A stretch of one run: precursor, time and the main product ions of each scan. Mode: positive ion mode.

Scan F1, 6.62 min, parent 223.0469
208.994 = 100 | 190.982 = 67 | 207.014 = 59 | 209.994 = 12 | 169.013 = 10 | 210.990 = 9 | 191.983 = 7 | 196.956 = 7 | 151.000 = 6 | 208.014 = 6 | 73.014 = 6 | 192.979 = 6 | 214.969 = 5 | 132.988 = 3 | 189.001 = 3 | 194.977 = 3 | 180.961 = 3 | 170.993 = 3 | 162.948 = 2 | 91.027 = 2

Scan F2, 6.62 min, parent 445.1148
359.020 = 100 | 225.026 = 73 | 167.034 = 59 | 149.022 = 55 | 73.014 = 42 | 341.006 = 36 | 147.042 = 30 | 360.019 = 27 | 342.990 = 24 | 91.027 = 22 | 324.977 = 20 | 226.028 = 19 | 361.017 = 17 | 284.997 = 14 | 343.989 = 14 | 168.035 = 14 | 227.025 = 13 | 299.047 = 12 | 207.013 = 11 | 342.009 = 9 | 150.023 = 9 | 325.979 = 9 | 227.005 = 8 | 223.048 = 8 | 266.984 = 7 | 344.971 = 6 | 300.049 = 5 | 285.997 = 5 | 239.080 = 5 | 169.029 = 4 | 74.010 = 4 | 146.889 = 4 | 326.973 = 4 | 355.064 = 4 | 362.019 = 4 | 301.048 = 3

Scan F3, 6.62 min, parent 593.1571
284.997 = 100 | 355.060 = 75 | 299.049 = 64 | 239.080 = 41 | 167.034 = 31 | 310.301 = 29 | 356.060 = 29 | 285.998 = 27 | 149.021 = 27 | 266.985 = 26 | 221.068 = 23 | 73.014 = 21 | 418.990 = 21 | 357.059 = 20 | 300.052 = 19 | 286.995 = 15 | 344.968 = 13 | 281.038 = 13 | 225.027 = 12 | 303.009 = 12 | 327.328 = 11 | 301.046 = 10 | 268.966 = 9 | 240.081 = 9 | 419.990 = 9 | 311.303 = 9 | 420.990 = 9 | 147.042 = 8 | 400.973 = 7 | 91.026 = 7 | 401.981 = 7 | 283.018 = 6 | 402.978 = 6 | 359.022 = 6 | 267.988 = 6 | 373.070 = 6

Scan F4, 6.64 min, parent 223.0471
208.993 = 100 | 190.982 = 68 | 207.014 = 60 | 209.995 = 14 | 210.990 = 12 | 169.014 = 11 | 196.955 = 11 | 164.963 = 9 | 91.025 = 8 | 151.001 = 8 | 73.013 = 7 | 162.951 = 6 | 118.974 = 6 | 192.979 = 5 | 196.994 = 5

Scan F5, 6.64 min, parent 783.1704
783.170 = 100 | 355.062 = 9 | 357.060 = 8 | 523.469 = 6 | 223.048 = 5 | 356.062 = 5 | 299.050 = 5 | 225.038 = 4 | 224.047 = 4 | 301.051 = 3 | 300.052 = 3 | 524.477 = 3 | 361.017 = 3 | 360.021 = 2 | 431.082 = 2 | 430.080 = 2 | 284.996 = 2 | 285.998 = 2 | 359.018 = 2 | 281.038 = 2 | 149.022 = 1 | 781.190 = 1 | 297.068 = 1 | 226.031 = 1 | 358.056 = 1 | 282.035 = 1 | 341.009 = 1 | 429.085 = 1 | 432.080 = 1 | 227.020 = 1 | 371.089 = 1 | 267.987 = 1 | 781.507 = 1 | 286.997 = 1 | 299.247 = 1 | 167.031 = 1

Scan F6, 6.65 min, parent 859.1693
859.171 = 100 | 359.025 = 4 | 223.045 = 3 | 857.190 = 3 | 361.015 = 2 | 360.016 = 2 | 357.045 = 2 | 417.025 = 2 | 285.002 = 1 | 415.029 = 1 | 420.993 = 1 | 355.059 = 1 | 299.050 = 1 | 373.093 = 1 | 300.047 = 1 | 167.036 = 1 | 344.971 = 1 | 416.037 = 1 | 281.037 = 1 | 356.060 = 1 | 239.080 = 1 | 418.990 = 1 | 301.045 = 1 | 842.160 = 1 | 492.055 = 1 | 225.047 = 1 | 297.072 = 1 | 460.953 = 1 | 149.019 = 1 | 225.023 = 1 | 633.148 = 1 | 343.005 = 1 | 564.074 = 1 | 843.146 = 1 | 346.965 = 1

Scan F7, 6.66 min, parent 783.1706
783.169 = 100 | 355.061 = 10 | 357.060 = 9 | 223.046 = 8 | 356.061 = 6 | 299.049 = 6 | 300.053 = 5 | 301.050 = 5 | 225.040 = 4 | 224.049 = 3 | 361.018 = 3 | 431.082 = 3 | 359.021 = 3 | 430.082 = 2 | 284.998 = 2 | 523.470 = 2 | 360.020 = 2 | 281.040 = 2 | 429.084 = 1 | 358.060 = 1 | 226.029 = 1 | 286.994 = 1 | 781.193 = 1 | 373.081 = 1 | 432.081 = 1 | 302.047 = 1 | 371.094 = 1 | 283.040 = 1 | 149.020 = 1 | 227.021 = 1 | 362.022 = 1 | 341.009 = 1 | 207.012 = 1 | 372.091 = 1 | 524.476 = 1 | 343.005 = 1

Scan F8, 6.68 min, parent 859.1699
859.169 = 100 | 223.048 = 4 | 357.052 = 3 | 359.023 = 3 | 360.020 = 3 | 299.048 = 2 | 358.041 = 2 | 284.999 = 2 | 355.060 = 2 | 417.027 = 1 | 416.031 = 1 | 418.027 = 1 | 361.022 = 1 | 356.063 = 1 | 420.984 = 1 | 372.095 = 1 | 431.065 = 1 | 430.081 = 1 | 418.989 = 1 | 167.034 = 1 | 415.035 = 1 | 433.056 = 1 | 281.034 = 1 | 371.084 = 1 | 283.014 = 1 | 841.169 = 1 | 344.972 = 1 | 432.073 = 1 | 565.081 = 1 | 490.064 = 1 | 362.023 = 1 | 491.055 = 1 | 239.081 = 1 | 343.004 = 1

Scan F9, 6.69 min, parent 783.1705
783.169 = 100 | 355.063 = 9 | 357.059 = 9 | 356.062 = 7 | 223.046 = 6 | 299.051 = 6 | 300.051 = 3 | 301.048 = 3 | 523.468 = 3 | 284.998 = 3 | 225.041 = 3 | 358.060 = 3 | 224.047 = 3 | 359.020 = 2 | 361.018 = 2 | 781.208 = 2 | 286.995 = 2 | 431.082 = 2 | 429.087 = 2 | 360.018 = 2 | 373.087 = 2 | 430.084 = 1 | 432.079 = 1 | 227.026 = 1 | 73.014 = 1 | 281.038 = 1 | 371.091 = 1 | 226.032 = 1 | 283.040 = 1 | 167.034 = 1 | 524.469 = 1 | 374.083 = 1 | 297.071 = 1 | 372.092 = 1 | 433.079 = 1 | 282.041 = 1

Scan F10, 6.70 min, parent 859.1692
859.170 = 100 | 359.022 = 4 | 223.045 = 2 | 360.023 = 2 | 416.037 = 2 | 355.065 = 2 | 357.049 = 2 | 361.016 = 2 | 356.062 = 2 | 299.050 = 2 | 344.967 = 2 | 284.997 = 1 | 415.031 = 1 | 857.212 = 1 | 225.047 = 1 | 149.021 = 1 | 358.038 = 1 | 346.964 = 1 | 300.049 = 1 | 417.033 = 1 | 635.147 = 1 | 285.995 = 1 | 431.078 = 1 | 429.094 = 1 | 495.433 = 1 | 167.029 = 1 | 373.087 = 1 | 841.170 = 1 | 286.997 = 1 | 301.043 = 1 | 418.037 = 1 | 281.037 = 1 | 371.090 = 1 | 491.052 = 1

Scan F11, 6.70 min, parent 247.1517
124.061 = 100 | 148.064 = 28 | 120.055 = 19 | 165.091 = 10 | 154.052 = 9 | 107.033 = 9 | 98.031 = 8 | 125.065 = 5 | 172.090 = 4 | 83.028 = 3 | 217.115 = 3 | 149.070 = 3 | 189.096 = 3 | 245.112 = 2 | 126.051 = 2

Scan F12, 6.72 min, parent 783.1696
783.170 = 100 | 355.061 = 8 | 357.059 = 7 | 356.062 = 5 | 299.051 = 4 | 223.047 = 4 | 431.082 = 3 | 301.049 = 3 | 225.029 = 3 | 358.059 = 3 | 361.019 = 2 | 781.204 = 2 | 359.023 = 2 | 523.465 = 2 | 300.052 = 2 | 284.998 = 2 | 286.994 = 2 | 360.023 = 2 | 224.047 = 2 | 429.082 = 1 | 285.998 = 1 | 430.087 = 1 | 73.014 = 1 | 226.027 = 1 | 524.470 = 1 | 373.092 = 1 | 371.096 = 1 | 281.038 = 1 | 765.160 = 1 | 362.023 = 1 | 149.021 = 1 | 341.004 = 1 | 298.072 = 1 | 375.075 = 1 | 767.161 = 1 | 227.025 = 1

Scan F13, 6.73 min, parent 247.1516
124.061 = 100 | 148.062 = 23 | 120.054 = 12 | 165.090 = 11 | 154.051 = 10 | 107.033 = 8 | 83.029 = 7 | 125.066 = 5 | 149.066 = 4 | 103.027 = 3 | 245.110 = 3 | 189.096 = 3

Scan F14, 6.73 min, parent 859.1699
859.171 = 100 | 857.191 = 16 | 359.020 = 4 | 355.063 = 3 | 356.066 = 3 | 415.034 = 3 | 301.046 = 3 | 361.015 = 3 | 224.047 = 2 | 221.066 = 2 | 281.040 = 2 | 357.060 = 2 | 360.027 = 2 | 299.048 = 2 | 226.030 = 2 | 167.032 = 1

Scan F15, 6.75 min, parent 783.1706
783.170 = 100 | 357.060 = 8 | 356.063 = 7 | 523.470 = 6 | 355.062 = 6 | 299.051 = 4 | 223.046 = 4 | 781.200 = 4 | 360.020 = 3 | 359.021 = 2 | 225.026 = 2 | 429.083 = 2 | 301.049 = 2 | 361.018 = 2 | 373.087 = 2 | 358.055 = 2 | 430.082 = 2 | 431.081 = 2 | 284.994 = 1 | 524.470 = 1 | 224.049 = 1 | 286.991 = 1 | 167.034 = 1 | 300.051 = 1 | 765.147 = 1 | 285.996 = 1 | 268.980 = 1 | 433.095 = 1 | 266.986 = 1 | 344.979 = 1 | 362.017 = 1 | 417.022 = 1 | 767.169 = 1 | 149.019 = 1 | 226.022 = 1 | 239.070 = 1

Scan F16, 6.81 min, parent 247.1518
124.061 = 100 | 148.063 = 19 | 120.054 = 12 | 154.050 = 11 | 107.033 = 6 | 125.064 = 4 | 165.091 = 4 | 121.059 = 3 | 98.031 = 3 | 149.066 = 2

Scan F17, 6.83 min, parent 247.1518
124.061 = 100 | 148.063 = 26 | 120.055 = 14 | 154.050 = 14 | 165.093 = 11 | 98.031 = 9 | 107.032 = 7 | 125.063 = 5 | 149.068 = 4 | 83.028 = 3 | 172.093 = 2 | 189.092 = 2

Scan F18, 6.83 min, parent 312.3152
312.315 = 100 | 225.025 = 15 | 102.063 = 12 | 207.013 = 6 | 116.079 = 5 | 130.097 = 5 | 88.047 = 4

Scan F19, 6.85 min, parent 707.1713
707.170 = 100 | 357.059 = 20 | 355.061 = 15 | 356.062 = 12 | 361.018 = 10 | 223.047 = 9 | 299.051 = 9 | 301.048 = 8 | 359.020 = 7 | 284.997 = 7 | 300.051 = 6 | 360.021 = 6 | 225.029 = 6 | 358.059 = 5 | 431.081 = 5 | 286.995 = 5 | 373.090 = 4 | 285.997 = 4 | 224.048 = 4 | 343.007 = 3 | 371.093 = 3 | 430.083 = 3 | 281.038 = 2 | 372.095 = 2 | 362.018 = 2 | 167.034 = 2 | 73.014 = 2 | 283.037 = 2 | 341.009 = 2 | 149.022 = 2 | 227.024 = 2 | 429.082 = 2 | 226.028 = 2 | 266.986 = 2 | 282.039 = 2 | 432.081 = 2

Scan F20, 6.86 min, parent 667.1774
359.020 = 100 | 360.020 = 35 | 225.027 = 29 | 341.008 = 28 | 239.080 = 26 | 355.061 = 24 | 167.034 = 22 | 284.997 = 20 | 149.022 = 19 | 361.018 = 19 | 429.082 = 19 | 299.051 = 15 | 221.067 = 11 | 342.008 = 10 | 356.062 = 10 | 430.084 = 9 | 73.014 = 8 | 418.989 = 7 | 147.042 = 6 | 343.003 = 6 | 266.985 = 6 | 226.027 = 5 | 357.058 = 5 | 240.080 = 5 | 207.014 = 5 | 281.038 = 5 | 285.999 = 5 | 431.080 = 5 | 91.027 = 5 | 300.051 = 4 | 400.978 = 4 | 362.019 = 4 | 286.994 = 4 | 150.023 = 3 | 324.976 = 3 | 227.024 = 3

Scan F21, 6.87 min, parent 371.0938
284.998 = 100 | 266.985 = 67 | 299.049 = 46 | 268.965 = 35 | 73.015 = 32 | 285.997 = 25 | 286.995 = 19 | 283.015 = 15 | 91.029 = 14 | 281.042 = 13 | 300.049 = 10 | 303.008 = 9 | 149.021 = 8 | 269.967 = 8 | 355.064 = 8 | 167.033 = 8 | 368.415 = 7 | 267.984 = 7 | 74.017 = 7 | 225.024 = 6 | 169.013 = 6 | 282.040 = 6 | 301.047 = 6 | 250.956 = 4 | 305.007 = 4 | 147.041 = 4 | 356.056 = 4 | 151.003 = 4 | 270.963 = 3 | 227.018 = 3

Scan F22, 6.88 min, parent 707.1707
707.170 = 100 | 357.059 = 20 | 355.061 = 14 | 356.062 = 12 | 299.051 = 10 | 223.047 = 10 | 361.017 = 9 | 301.048 = 8 | 359.020 = 8 | 284.997 = 7 | 300.051 = 6 | 360.021 = 6 | 286.995 = 6 | 225.031 = 5 | 358.059 = 5 | 431.081 = 5 | 224.048 = 4 | 285.997 = 4 | 373.090 = 4 | 281.038 = 3 | 341.009 = 3 | 167.034 = 3 | 73.014 = 3 | 343.006 = 3 | 371.093 = 3 | 283.035 = 3 | 227.024 = 2 | 372.094 = 2 | 362.018 = 2 | 430.084 = 2 | 149.022 = 2 | 429.083 = 2 | 226.029 = 2 | 266.986 = 2 | 282.039 = 2 | 342.008 = 2

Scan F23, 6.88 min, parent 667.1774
359.020 = 100 | 360.020 = 33 | 341.008 = 29 | 225.026 = 29 | 239.079 = 27 | 355.061 = 25 | 284.997 = 21 | 167.034 = 20 | 149.022 = 19 | 361.018 = 19 | 299.050 = 19 | 429.083 = 18 | 221.067 = 11 | 73.014 = 11 | 342.009 = 10 | 356.062 = 9 | 430.083 = 9 | 147.042 = 8 | 342.999 = 7 | 240.080 = 6 | 266.985 = 6 | 226.027 = 6 | 418.989 = 6 | 357.059 = 5 | 300.051 = 5 | 207.014 = 5 | 431.081 = 5 | 285.998 = 5 | 281.038 = 5 | 91.027 = 4 | 400.977 = 4 | 362.020 = 4 | 324.976 = 3 | 150.023 = 3 | 227.022 = 3 | 286.994 = 3

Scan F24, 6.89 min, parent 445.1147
359.020 = 100 | 225.026 = 66 | 167.034 = 61 | 149.021 = 57 | 341.008 = 36 | 360.020 = 35 | 342.990 = 29 | 73.014 = 26 | 147.042 = 23 | 361.017 = 22 | 226.027 = 19 | 324.977 = 18 | 207.014 = 15 | 168.034 = 11 | 284.997 = 9 | 342.008 = 9 | 91.027 = 9 | 299.049 = 9 | 150.023 = 8 | 343.987 = 8 | 227.023 = 8 | 325.979 = 8 | 223.045 = 7 | 344.990 = 6 | 169.032 = 5 | 239.078 = 4 | 151.022 = 4 | 326.974 = 4 | 362.017 = 4 | 208.014 = 3 | 281.037 = 3 | 165.053 = 3 | 266.984 = 3 | 148.044 = 3 | 300.052 = 3 | 74.016 = 2

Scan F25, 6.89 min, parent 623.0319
540.003 = 100 | 623.031 = 87 | 477.985 = 37 | 558.015 = 31 | 475.989 = 22 | 393.964 = 21 | 455.982 = 20 | 415.967 = 14 | 413.971 = 14 | 331.943 = 12 | 541.009 = 10 | 351.952 = 9 | 289.931 = 8 | 457.979 = 6 | 290.915 = 4 | 269.925 = 4 | 291.926 = 4 | 287.935 = 4 | 353.946 = 4 | 395.960 = 4 | 373.956 = 4

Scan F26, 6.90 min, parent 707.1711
707.170 = 100 | 357.060 = 18 | 355.061 = 12 | 356.062 = 11 | 299.051 = 9 | 223.047 = 8 | 361.018 = 8 | 301.048 = 7 | 359.020 = 7 | 284.997 = 7 | 300.051 = 5 | 360.020 = 5 | 358.059 = 5 | 286.995 = 4 | 225.031 = 4 | 431.080 = 4 | 285.998 = 4 | 224.048 = 4 | 373.090 = 3 | 281.038 = 3 | 343.007 = 3 | 167.034 = 3 | 73.014 = 2 | 283.036 = 2 | 371.093 = 2 | 266.985 = 2 | 372.093 = 2 | 341.008 = 2 | 149.021 = 2 | 429.083 = 2 | 226.028 = 2 | 227.024 = 2 | 282.039 = 2 | 362.017 = 2 | 342.009 = 2 | 430.084 = 2

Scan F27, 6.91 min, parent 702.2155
355.061 = 100 | 299.050 = 51 | 359.020 = 45 | 223.047 = 42 | 356.062 = 38 | 284.997 = 33 | 357.059 = 22 | 371.093 = 22 | 429.083 = 22 | 225.027 = 20 | 341.008 = 16 | 281.039 = 16 | 360.020 = 16 | 300.051 = 13 | 266.985 = 11 | 430.083 = 10 | 224.048 = 9 | 361.018 = 9 | 297.070 = 9 | 372.094 = 9 | 149.022 = 9 | 167.034 = 9 | 285.998 = 8 | 301.048 = 7 | 73.014 = 7 | 373.082 = 6 | 431.081 = 6 | 342.009 = 5 | 445.115 = 5 | 358.060 = 5 | 286.995 = 5 | 282.039 = 4 | 207.014 = 4 | 303.009 = 4 | 226.028 = 4 | 343.004 = 4

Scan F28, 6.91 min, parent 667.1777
359.020 = 100 | 360.020 = 33 | 341.008 = 32 | 225.026 = 28 | 355.061 = 26 | 239.080 = 26 | 284.997 = 21 | 167.034 = 21 | 149.022 = 20 | 429.082 = 20 | 361.018 = 19 | 299.050 = 18 | 221.067 = 12 | 73.014 = 11 | 342.009 = 11 | 356.061 = 10 | 430.083 = 10 | 147.042 = 9 | 342.999 = 8 | 240.081 = 6 | 418.989 = 6 | 266.985 = 6 | 207.014 = 6 | 226.027 = 6 | 431.081 = 5 | 281.039 = 5 | 357.059 = 5 | 300.050 = 5 | 285.998 = 5 | 362.018 = 4 | 91.027 = 4 | 400.977 = 4 | 223.048 = 3 | 324.977 = 3 | 286.996 = 3 | 150.023 = 3

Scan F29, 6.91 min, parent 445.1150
359.020 = 100 | 225.026 = 74 | 167.034 = 69 | 149.022 = 64 | 360.020 = 40 | 341.007 = 38 | 73.014 = 35 | 342.988 = 30 | 147.042 = 26 | 324.976 = 21 | 361.017 = 19 | 226.027 = 18 | 91.027 = 14 | 207.014 = 13 | 342.009 = 12 | 299.049 = 12 | 343.989 = 11 | 168.035 = 11 | 150.023 = 10 | 223.047 = 9 | 325.976 = 8 | 284.996 = 7 | 227.012 = 5 | 344.985 = 5 | 148.043 = 5 | 151.019 = 5 | 169.033 = 4 | 300.049 = 4 | 239.081 = 4 | 362.018 = 4 | 281.036 = 3 | 285.999 = 3 | 326.972 = 3 | 74.015 = 2 | 208.012 = 2 | 283.024 = 2

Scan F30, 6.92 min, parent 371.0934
284.998 = 100 | 299.050 = 42 | 266.985 = 41 | 268.965 = 35 | 73.014 = 22 | 285.997 = 22 | 286.995 = 17 | 283.020 = 15 | 281.039 = 13 | 167.033 = 12 | 269.967 = 11 | 300.051 = 10 | 303.008 = 10 | 149.022 = 9 | 267.984 = 9 | 355.062 = 8 | 91.027 = 8 | 225.026 = 7 | 301.050 = 6 | 270.961 = 5 | 282.038 = 5 | 304.008 = 4 | 265.006 = 4 | 284.017 = 4 | 169.013 = 4 | 151.001 = 4 | 250.952 = 4 | 74.014 = 3 | 147.044 = 2 | 168.035 = 2 | 278.961 = 2 | 302.048 = 2 | 305.010 = 2

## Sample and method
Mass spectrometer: impact HD
Run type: pooled QC
Data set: Human Skin Microbiome Isolates
MassIVE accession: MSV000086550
